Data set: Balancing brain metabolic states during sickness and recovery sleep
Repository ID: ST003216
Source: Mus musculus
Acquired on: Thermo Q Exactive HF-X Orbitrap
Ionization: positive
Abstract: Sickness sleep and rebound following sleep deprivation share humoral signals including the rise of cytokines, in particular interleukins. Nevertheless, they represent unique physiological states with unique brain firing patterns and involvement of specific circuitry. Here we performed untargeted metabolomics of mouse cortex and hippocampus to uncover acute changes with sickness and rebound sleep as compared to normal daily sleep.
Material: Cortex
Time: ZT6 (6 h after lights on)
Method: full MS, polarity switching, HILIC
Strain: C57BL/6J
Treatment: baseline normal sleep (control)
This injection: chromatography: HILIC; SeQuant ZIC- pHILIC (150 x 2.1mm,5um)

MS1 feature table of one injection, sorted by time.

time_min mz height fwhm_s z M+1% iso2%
21.06 85.076 9.8e5 5 - - -
21.06 87.055 8.1e5 5 - - -
21.06 102.066 7.8e5 5 - - -
21.06 177.113 7.8e5 8 - - -
21.06 150.066 7.4e5 5 - - -
21.06 209.103 7.3e5 5 - - -
21.06 130.098 6.9e5 5 - - -
21.06 100.051 6.7e5 5 - - -
21.06 195.088 6.6e5 5 - - -
21.06 123.055 6.0e5 5 - - -
21.06 129.066 5.5e5 5 - - -
21.06 184.108 5.4e5 9 - - -
21.06 143.082 5.3e5 8 - - -
21.06 192.088 4.6e5 6 - - -
21.06 89.071 4.1e5 5 - - -
21.06 130.061 3.8e5 6 - - -
21.06 204.124 3.8e5 6 - - -
21.06 216.124 3.6e5 8 - - -
21.06 187.097 3.3e5 7 - - -
21.06 100.039 3.2e5 6 - - -
21.06 129.102 3.1e5 6 - - -
21.06 221.115 3.1e5 7 - - -
21.06 190.097 2.9e5 5 - - -
21.06 246.134 2.9e5 5 - - -
21.13 85.076 4.8e5 5 - - -
21.21 239.139 4.5e6 14 - - -
21.21 194.084 1.5e6 21 - - -
21.23 171.113 2.0e6 31 - - -
21.29 194.084 1.5e6 5 - - -
21.44 239.139 4.8e6 8 - - -
21.53 98.071 1.5e6 5 - - -
21.53 112.087 8.5e5 5 - - -
21.53 140.082 6.4e5 5 - - -
21.53 137.082 5.8e5 5 - - -
21.53 110.071 5.5e5 5 - - -
21.53 179.093 3.6e5 8 - - -
21.53 122.071 3.4e5 5 - - -
21.53 136.087 3.3e5 5 - - -
21.53 152.082 2.9e5 5 - - -
21.61 104.071 2.3e6 25 - - -
